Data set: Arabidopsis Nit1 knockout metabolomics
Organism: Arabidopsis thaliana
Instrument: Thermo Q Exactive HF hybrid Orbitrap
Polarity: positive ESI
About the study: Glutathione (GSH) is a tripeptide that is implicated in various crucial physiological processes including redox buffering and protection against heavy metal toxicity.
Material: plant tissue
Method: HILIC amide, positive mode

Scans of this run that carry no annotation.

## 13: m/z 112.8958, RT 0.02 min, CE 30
51.901:19 52.017:21 112.896:100

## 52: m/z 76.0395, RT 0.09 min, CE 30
50.901:75 51.696:83 52.592:79 53.108:77 56.672:77 58.066:100 59.948:95 60.825:87 61.554:86 64.015:83 64.680:79 64.893:87 65.493:79 66.349:89 66.518:80 70.629:94 70.929:89 72.120:85

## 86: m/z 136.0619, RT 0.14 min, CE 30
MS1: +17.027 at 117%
66.417:3 136.062:100

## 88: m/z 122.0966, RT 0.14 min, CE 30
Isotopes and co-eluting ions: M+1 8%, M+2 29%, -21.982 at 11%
79.054:1 122.097:100

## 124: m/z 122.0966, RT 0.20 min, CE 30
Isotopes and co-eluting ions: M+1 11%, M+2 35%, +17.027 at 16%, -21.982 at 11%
79.054:1 122.097:100

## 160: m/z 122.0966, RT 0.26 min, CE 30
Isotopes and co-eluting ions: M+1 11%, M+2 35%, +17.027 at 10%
79.054:2 122.097:100

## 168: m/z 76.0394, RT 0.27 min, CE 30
65.305:73 67.112:74 76.039:100

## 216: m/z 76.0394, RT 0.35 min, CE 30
59.814:100

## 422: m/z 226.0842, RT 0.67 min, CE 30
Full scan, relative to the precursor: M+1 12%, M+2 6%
180.176:100

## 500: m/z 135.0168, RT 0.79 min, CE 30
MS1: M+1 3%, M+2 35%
58.538:82 75.670:90 86.130:91 94.431:80 96.820:80 108.690:100

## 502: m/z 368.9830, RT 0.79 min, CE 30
56.774:7 59.882:6 60.409:7 92.239:7 135.017:100 243.873:7 353.632:9

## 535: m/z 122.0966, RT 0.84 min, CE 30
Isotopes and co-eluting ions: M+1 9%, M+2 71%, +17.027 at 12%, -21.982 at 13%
79.054:1 122.097:100

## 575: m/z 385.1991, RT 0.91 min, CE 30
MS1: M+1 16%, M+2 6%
214.186:8 385.199:100

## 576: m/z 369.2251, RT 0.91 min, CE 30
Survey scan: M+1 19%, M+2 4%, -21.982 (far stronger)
327.078:3 369.225:100

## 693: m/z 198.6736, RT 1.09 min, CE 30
69.070:92 83.086:100 97.101:62

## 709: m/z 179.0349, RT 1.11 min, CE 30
55.055:11 56.058:13 71.990:13 72.994:5 114.037:38 115.041:100 119.053:6 120.056:15 179.039:5

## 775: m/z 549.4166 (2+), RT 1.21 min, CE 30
80.054:9 85.101:12 87.044:10 89.060:100 97.101:3 102.068:10 117.091:7 124.080:3 131.070:5 133.086:71 155.099:8 175.097:3 177.112:33 199.125:9 218.509:3 221.138:13 283.176:3 406.251:6

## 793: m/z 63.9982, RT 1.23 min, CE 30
57.667:99 57.751:100 60.982:87

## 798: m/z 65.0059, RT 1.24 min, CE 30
52.947:1 59.967:3 65.006:100

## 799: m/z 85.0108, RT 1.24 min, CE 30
85.011:100 85.048:1 85.076:1

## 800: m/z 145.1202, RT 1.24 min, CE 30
55.055:7 61.011:7 62.929:16 65.006:2 82.065:3 87.027:4 98.060:3 101.042:3 103.956:3 117.057:8 121.966:100

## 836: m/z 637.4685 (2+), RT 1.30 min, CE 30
89.060:100 97.101:6 102.068:9 111.117:4 117.091:13 124.081:6 131.070:5 133.086:77 155.099:7 177.112:37 199.125:9 221.138:17 229.652:4 243.151:4 265.164:4 283.178:4 341.342:6 385.368:4

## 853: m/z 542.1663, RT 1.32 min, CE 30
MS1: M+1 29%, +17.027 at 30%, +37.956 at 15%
160.076:100 542.166:14

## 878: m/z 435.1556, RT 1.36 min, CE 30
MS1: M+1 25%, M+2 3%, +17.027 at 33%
130.065:100 306.097:2 318.097:4

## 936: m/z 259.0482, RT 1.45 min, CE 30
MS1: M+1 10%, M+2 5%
194.225:2 259.048:100

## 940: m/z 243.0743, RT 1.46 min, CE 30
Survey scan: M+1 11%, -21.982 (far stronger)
243.074:100 243.133:1

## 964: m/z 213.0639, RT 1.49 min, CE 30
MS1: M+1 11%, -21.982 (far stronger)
213.064:100 213.113:2 213.159:1

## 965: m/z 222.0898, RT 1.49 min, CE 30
163.059:6 176.071:14 177.074:100 205.069:22

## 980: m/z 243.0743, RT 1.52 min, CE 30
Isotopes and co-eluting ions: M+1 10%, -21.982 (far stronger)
60.766:1 243.074:100

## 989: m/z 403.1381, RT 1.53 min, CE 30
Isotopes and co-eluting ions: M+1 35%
213.064:100 213.942:8
